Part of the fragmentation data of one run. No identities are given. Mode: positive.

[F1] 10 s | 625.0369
strong (>30%): 622.0286
medium (5-30%): 623.0314 540.0058
weak (<5%): 477.9888 558.0150 475.9934 393.9698 455.9869 415.9715 413.9767 541.0099 331.9521

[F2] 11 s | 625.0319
strong (>30%): 622.0291
medium (5-30%): 623.0317 540.0058
weak (<5%): 477.9895 558.0164 475.9937 393.9714 455.9876 541.0089 415.9715 413.9753 331.9522

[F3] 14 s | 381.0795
strong (>30%): 203.0519 381.0815
medium (5-30%): 249.0448 143.0186 221.0487 239.0616 250.0492 263.0584 161.0313 240.0651 114.8926 275.0559
weak (<5%): 294.0231

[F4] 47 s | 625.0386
strong (>30%): 622.0286
medium (5-30%): 623.0314 540.0056
weak (<5%): 477.9881 558.0166 475.9933 455.9868 393.9707 541.0070 413.9770 415.9722 331.9523

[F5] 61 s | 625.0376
strong (>30%): 622.0289
medium (5-30%): 623.0313 540.0052
weak (<5%): 477.9876 558.0171 475.9951 393.9698 455.9860 415.9721 413.9763 331.9547 541.0083 351.9595

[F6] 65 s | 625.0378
strong (>30%): 622.0290
medium (5-30%): 623.0325 540.0056
weak (<5%): 477.9880 558.0172 475.9936 393.9695 455.9863 541.0092 413.9773 415.9716 331.9526 351.9597

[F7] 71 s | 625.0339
strong (>30%): 622.0292
medium (5-30%): 623.0320 540.0063
weak (<5%): 558.0168 477.9889 393.9709 475.9927 455.9869 413.9759 415.9707 331.9532 541.0074

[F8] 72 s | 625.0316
strong (>30%): 622.0289
medium (5-30%): 623.0317 540.0054
weak (<5%): 477.9891 558.0166 393.9696 475.9920 415.9740 455.9870 331.9530 541.0074 413.9759 351.9600

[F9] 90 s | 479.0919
strong (>30%): 139.0383
medium (5-30%): 363.0366 243.0168 381.0482 345.0248 261.0268 163.0414 393.0483 225.0081
weak (<5%): 337.0187 319.0105 140.0382 206.9939 327.0164 257.0323 231.0154 335.0619 375.0419

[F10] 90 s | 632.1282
strong (>30%): 139.0387 307.0815 329.0630
medium (5-30%): 363.0403 308.0834 381.0475 169.0461 181.0484 140.0428 163.0386 330.0643 289.0716 151.0374 344.0625 335.0648
weak (<5%): 326.0544 345.0264 531.0808

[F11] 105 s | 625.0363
strong (>30%): 622.0286
medium (5-30%): 623.0319 540.0056
weak (<5%): 477.9893 558.0166 475.9938 393.9698 455.9860 541.0084 413.9786 415.9727 331.9541

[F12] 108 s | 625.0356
strong (>30%): 622.0288
medium (5-30%): 623.0319 540.0054
weak (<5%): 477.9891 558.0161 475.9929 393.9706 455.9873 415.9718 541.0096 413.9768 331.9534 351.9597

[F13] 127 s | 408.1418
strong (>30%): 241.0760 232.0717 217.0691
medium (5-30%): 320.1058 204.0614 166.0454 194.0801 144.0360 195.0849 287.0659 235.0770 175.0499 223.0670 269.0546 210.0760 196.0470 153.0398 201.0711

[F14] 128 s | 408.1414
strong (>30%): 241.0761 232.0718 217.0693 320.1051
medium (5-30%): 166.0441 144.0367 175.0493 195.0859 210.0757 204.0614 223.0679 194.0793 149.0820 196.0481 287.0660 269.0543 235.0808 153.0403

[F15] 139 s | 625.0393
strong (>30%): 622.0292
medium (5-30%): 623.0317 540.0060
weak (<5%): 477.9882 558.0159 475.9944 393.9695 455.9870 541.0092 415.9706 413.9759 331.9531

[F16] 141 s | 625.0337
strong (>30%): 622.0292
medium (5-30%): 623.0322 540.0057
weak (<5%): 477.9893 558.0163 393.9704 475.9926 455.9883 413.9765 541.0075 415.9724 331.9530

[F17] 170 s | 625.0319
strong (>30%): 622.0287
medium (5-30%): 623.0314 540.0057
weak (<5%): 477.9885 558.0156 475.9929 393.9692 455.9868 413.9763 541.0065 415.9709

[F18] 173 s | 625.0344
strong (>30%): 622.0291
medium (5-30%): 623.0321 540.0066
weak (<5%): 477.9893 558.0154 393.9698 475.9921 455.9881 413.9763 415.9731 541.0079

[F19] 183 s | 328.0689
strong (>30%): 139.0381
medium (5-30%): 227.0208 179.0042 123.0427 140.0412 197.0141 209.0115 160.9918 213.0049 111.0442 191.0013 215.0245 239.0222 245.0320 221.0139 165.9974 147.0420
weak (<5%): 243.0148

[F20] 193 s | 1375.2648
strong (>30%): 139.0382 289.0694 459.0923
medium (5-30%): 151.0387 460.0962 307.0810 153.0177 290.0718 140.0416
weak (<5%): 461.1017 163.0374 181.0479 308.0829 152.0414 154.0216

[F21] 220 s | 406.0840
strong (>30%): 303.0488
medium (5-30%): 219.0157 237.0263 377.0190 395.0316 304.0539 201.0088
weak (<5%): 185.0100 203.0224 161.0103

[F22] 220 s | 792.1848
strong (>30%): 493.1509 303.0498
medium (5-30%): 491.1093 494.1624 383.0920 139.0372 406.0905 304.0535 331.0956 579.1723

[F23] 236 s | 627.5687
strong (>30%): 163.0380 624.0317 622.0284
medium (5-30%): 379.0312 625.0307 317.0612 623.0265 287.0516 325.0913 164.0421 542.0114 361.0234 85.0290 135.0424 219.0202 403.0389 487.0553 253.0357

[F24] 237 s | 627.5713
strong (>30%): 624.0348
medium (5-30%): 317.0645 163.0389 625.0336 542.0063 560.0155 318.0704 622.0280 479.9971

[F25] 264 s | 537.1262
strong (>30%): 147.0434
medium (5-30%): 395.0299 323.0544 377.0189 365.0577 295.0584 303.0545 419.0318 177.0166 359.0048 464.0999 378.0257 163.0360 347.0572 396.0349 148.0467 389.0690 135.0446

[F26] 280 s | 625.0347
strong (>30%): 622.0287
medium (5-30%): 623.0314 540.0057
weak (<5%): 477.9890 558.0154 475.9932 393.9704 455.9863 541.0101 415.9724 413.9777 331.9524 351.9583

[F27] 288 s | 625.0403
strong (>30%): 622.0289
medium (5-30%): 623.0327 540.0058
weak (<5%): 477.9888 558.0168 475.9935 455.9868 393.9707 413.9763 415.9718 541.0095 331.9533

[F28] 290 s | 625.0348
strong (>30%): 622.0293
medium (5-30%): 623.0318 540.0058
weak (<5%): 477.9890 558.0165 455.9873 475.9934 393.9691 415.9718 413.9760 541.0084 331.9532

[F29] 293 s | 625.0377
strong (>30%): 622.0286
medium (5-30%): 623.0318 540.0057
weak (<5%): 477.9885 558.0161 475.9936 455.9871 393.9690 413.9768 415.9726 541.0081 331.9538 351.9606

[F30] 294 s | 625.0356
strong (>30%): 622.0294
medium (5-30%): 623.0321 540.0062
weak (<5%): 558.0168 477.9896 475.9926 393.9698 455.9861 541.0089 413.9772 415.9715 331.9543

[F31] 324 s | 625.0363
strong (>30%): 622.0288
medium (5-30%): 623.0316 540.0057
weak (<5%): 477.9890 558.0159 393.9692 475.9921 455.9862 413.9756 415.9720 541.0092

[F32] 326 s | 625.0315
strong (>30%): 622.0289
medium (5-30%): 623.0314 540.0062
weak (<5%): 477.9894 558.0170 475.9927 393.9704 455.9864 413.9772 415.9719 541.0080 331.9533

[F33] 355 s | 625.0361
strong (>30%): 622.0287
medium (5-30%): 623.0317 540.0059
weak (<5%): 477.9895 558.0168 393.9699 475.9935 455.9865 413.9770 415.9726 541.0087 331.9535

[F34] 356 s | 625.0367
strong (>30%): 622.0291
medium (5-30%): 623.0317 540.0064
weak (<5%): 477.9880 558.0154 475.9938 455.9870 393.9699 415.9723 413.9772 331.9536 541.0087 351.9606

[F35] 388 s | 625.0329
strong (>30%): 622.0286
medium (5-30%): 623.0316 540.0054
weak (<5%): 558.0168 477.9892 475.9933 393.9708 455.9863 413.9766 541.0074 415.9723 331.9518

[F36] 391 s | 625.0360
strong (>30%): 622.0289
medium (5-30%): 623.0318 540.0062
weak (<5%): 477.9891 558.0161 393.9710 475.9928 455.9877 415.9732 413.9757 541.0094 331.9541 351.9605

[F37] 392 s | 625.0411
strong (>30%): 622.0290
medium (5-30%): 623.0322 540.0059 477.9893
weak (<5%): 558.0157 475.9934 393.9706 455.9869 413.9754 415.9715 541.0076 331.9532 351.9591

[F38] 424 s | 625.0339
strong (>30%): 622.0291
medium (5-30%): 623.0322 540.0049
weak (<5%): 477.9888 558.0167 475.9937 393.9694 455.9861 413.9763 541.0094 415.9722 331.9535

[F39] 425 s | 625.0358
strong (>30%): 622.0292
medium (5-30%): 623.0317 540.0058
weak (<5%): 477.9893 558.0156 475.9939 393.9707 455.9866 413.9767 415.9718 541.0085 331.9521 351.9597

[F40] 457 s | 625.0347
strong (>30%): 622.0290
medium (5-30%): 623.0316 540.0057
weak (<5%): 477.9892 558.0161 393.9706 475.9925 455.9870 541.0085 415.9708 413.9759 331.9532 351.9604

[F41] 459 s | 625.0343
strong (>30%): 622.0287
medium (5-30%): 623.0315 540.0059
weak (<5%): 477.9879 558.0153 475.9943 393.9698 455.9871 413.9777 415.9728 541.0096 331.9527 351.9602

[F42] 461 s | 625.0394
strong (>30%): 622.0292
medium (5-30%): 623.0322 540.0056
weak (<5%): 477.9900 558.0165 455.9893 475.9935 393.9714 415.9723 413.9768 541.0074 331.9539 351.9607

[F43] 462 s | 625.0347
strong (>30%): 622.0292
medium (5-30%): 623.0314 540.0056
weak (<5%): 477.9879 558.0164 475.9926 393.9704 455.9872 415.9720 413.9765 331.9520 541.0095 351.9589

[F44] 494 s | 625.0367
strong (>30%): 622.0291
medium (5-30%): 623.0325 540.0058
weak (<5%): 477.9882 558.0157 393.9698 475.9935 455.9858 413.9758 415.9732 331.9524 541.0092

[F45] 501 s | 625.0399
strong (>30%): 622.0291
medium (5-30%): 623.0314 540.0063
weak (<5%): 558.0164 477.9899 393.9713 475.9936 455.9873 415.9728 413.9765 541.0085 331.9536

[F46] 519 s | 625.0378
strong (>30%): 622.0291
medium (5-30%): 623.0322 540.0062
weak (<5%): 477.9889 558.0162 475.9937 455.9876 393.9702 415.9743 413.9781 331.9537 541.0104 351.9608

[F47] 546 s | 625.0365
strong (>30%): 622.0289
medium (5-30%): 623.0309 540.0060
weak (<5%): 477.9902 558.0170 393.9693 475.9931 455.9865 413.9753 541.0072 415.9705 331.9531

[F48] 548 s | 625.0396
strong (>30%): 622.0294
medium (5-30%): 623.0316 540.0059
weak (<5%): 477.9890 558.0178 475.9926 393.9697 455.9863 413.9752 541.0070 415.9724 331.9540 351.9600 289.9410

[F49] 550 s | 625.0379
strong (>30%): 622.0292
medium (5-30%): 623.0320 540.0059
weak (<5%): 477.9884 558.0157 393.9691 475.9940 455.9886 415.9722 413.9770 541.0089 331.9531 351.9588

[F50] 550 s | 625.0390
strong (>30%): 622.0297
medium (5-30%): 623.0320 540.0056
weak (<5%): 477.9889 558.0172 393.9709 475.9944 455.9874 415.9719 541.0104 413.9772 331.9552

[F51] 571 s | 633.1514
strong (>30%): 633.1503
medium (5-30%): 357.0666

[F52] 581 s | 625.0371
strong (>30%): 622.0291
medium (5-30%): 623.0316 540.0059
weak (<5%): 477.9890 558.0165 475.9927 393.9699 455.9882 415.9715 413.9762 541.0098 331.9525

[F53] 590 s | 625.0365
strong (>30%): 622.0288
medium (5-30%): 623.0323 540.0065
weak (<5%): 477.9899 558.0162 393.9702 475.9961 455.9877 415.9719 413.9754 541.0099 331.9532

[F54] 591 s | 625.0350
strong (>30%): 622.0286
medium (5-30%): 623.0318 540.0051
weak (<5%): 477.9896 558.0161 475.9930 393.9702 455.9866 415.9738 413.9760 541.0082 331.9538

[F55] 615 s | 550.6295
strong (>30%): 550.6306

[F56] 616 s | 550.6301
strong (>30%): 550.6278
medium (5-30%): 296.2631 548.0548

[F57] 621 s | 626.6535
strong (>30%): 623.0311 624.0347
medium (5-30%): 541.0096 625.0372 559.0207 478.9893 542.0112
weak (<5%): 622.0306 477.9917 476.9938 540.0054 291.9360 331.9518 393.9719 394.9773 289.9413 190.9043 415.9734

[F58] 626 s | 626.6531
strong (>30%): 623.0318 624.0343
medium (5-30%): 541.0061 625.0400 542.0100 559.0173 476.9923 622.0268 478.9984 477.9872 540.0068
weak (<5%): 394.9694 393.9714 289.9429 331.9524 456.9910 415.9752 351.9609

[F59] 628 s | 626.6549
strong (>30%): 623.0317 624.0342
medium (5-30%): 541.0098 542.0090 625.0305 476.9978 477.9962 393.9718
weak (<5%): 478.9936 413.9774 622.0266 560.0225 559.0178 456.9863 394.9730 540.0087 415.9764 479.9883

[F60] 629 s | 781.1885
strong (>30%): 781.1886
weak (<5%): 357.0655 356.0682 360.0287 355.0660 301.0568 223.0652 361.0275 281.0536

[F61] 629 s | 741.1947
strong (>30%): 299.0609 359.0267 149.0444 167.0549 239.0929 225.0447
medium (5-30%): 415.0370 360.0284 344.9740 281.0508 355.0717 341.0179 301.0586 300.0611 221.0828 147.0651 430.0927 150.0459

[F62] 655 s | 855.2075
strong (>30%): 855.2039
medium (5-30%): 355.0681 356.0688 357.0697 361.0271 372.0992 359.0295 299.0640 360.0338 358.0777 300.0632
weak (<5%): 431.0858 190.9010 285.0108 149.0424 430.0904 429.0894

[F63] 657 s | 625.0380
strong (>30%): 622.0288
medium (5-30%): 623.0315 540.0059
weak (<5%): 477.9888 558.0168 475.9930 393.9706 455.9867 413.9756 415.9716 541.0089 331.9538

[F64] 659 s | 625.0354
strong (>30%): 622.0289
medium (5-30%): 623.0316 540.0056
weak (<5%): 477.9890 558.0162 475.9937 393.9707 455.9878 541.0082 415.9716 413.9771 331.9540

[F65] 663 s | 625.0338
strong (>30%): 622.0289
medium (5-30%): 623.0318 540.0057
weak (<5%): 477.9888 558.0167 475.9934 393.9706 455.9889 541.0089 415.9723 413.9776 331.9533

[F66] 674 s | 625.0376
strong (>30%): 622.0286
medium (5-30%): 623.0317 540.0049
weak (<5%): 477.9891 558.0164 393.9694 475.9927 455.9868 541.0087 415.9707 413.9757 331.9541

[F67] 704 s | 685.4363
strong (>30%): 685.4363

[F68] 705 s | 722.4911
strong (>30%): 685.4355
medium (5-30%): 607.3890 686.4382 551.3262 495.2643 663.4547 552.3317 608.3937 664.4567 496.2663 439.2033
weak (<5%): 609.4036 440.2094 553.3415

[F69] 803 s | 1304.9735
strong (>30%): 701.9622 703.9608
medium (5-30%): 702.9612 1304.9705 711.9579
weak (<5%): 282.8856 622.0347 705.9750 704.9577 739.9549 681.9476 246.8637

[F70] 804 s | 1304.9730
strong (>30%): 701.9619 703.9597
medium (5-30%): 702.9694 1304.9670 711.9583 622.0287 704.9650
weak (<5%): 681.9612 713.9459 739.9694 282.8846

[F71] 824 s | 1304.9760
strong (>30%): 701.9594 703.9572
medium (5-30%): 1304.9727 702.9667 704.9637 622.0292 711.9585

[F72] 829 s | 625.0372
strong (>30%): 622.0287
medium (5-30%): 623.0317 540.0056
weak (<5%): 477.9894 558.0159 475.9937 393.9693 455.9875 415.9727 413.9749 541.0086 331.9520

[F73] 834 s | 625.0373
strong (>30%): 622.0287
medium (5-30%): 623.0316 540.0054
weak (<5%): 477.9893 558.0171 475.9953 393.9709 455.9872 415.9738 413.9769 541.0075 331.9527 351.9606

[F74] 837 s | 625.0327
strong (>30%): 622.0286
medium (5-30%): 623.0316 540.0061
weak (<5%): 477.9886 558.0157 475.9934 393.9701 455.9875 415.9720 413.9751 541.0076 331.9532

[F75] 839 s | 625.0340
strong (>30%): 622.0287
medium (5-30%): 623.0316 540.0060
weak (<5%): 558.0164 477.9894 475.9924 393.9701 455.9876 415.9715 413.9750 541.0085 331.9531

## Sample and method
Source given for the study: food metagenome
Acquired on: maXis
Study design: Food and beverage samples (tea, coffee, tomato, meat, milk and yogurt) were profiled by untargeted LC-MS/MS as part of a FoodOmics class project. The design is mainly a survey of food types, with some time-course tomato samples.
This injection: extract: ethanol; material: Green tea; method: C18 reversed-phase UHPLC, maXis Impact, positive mode
Data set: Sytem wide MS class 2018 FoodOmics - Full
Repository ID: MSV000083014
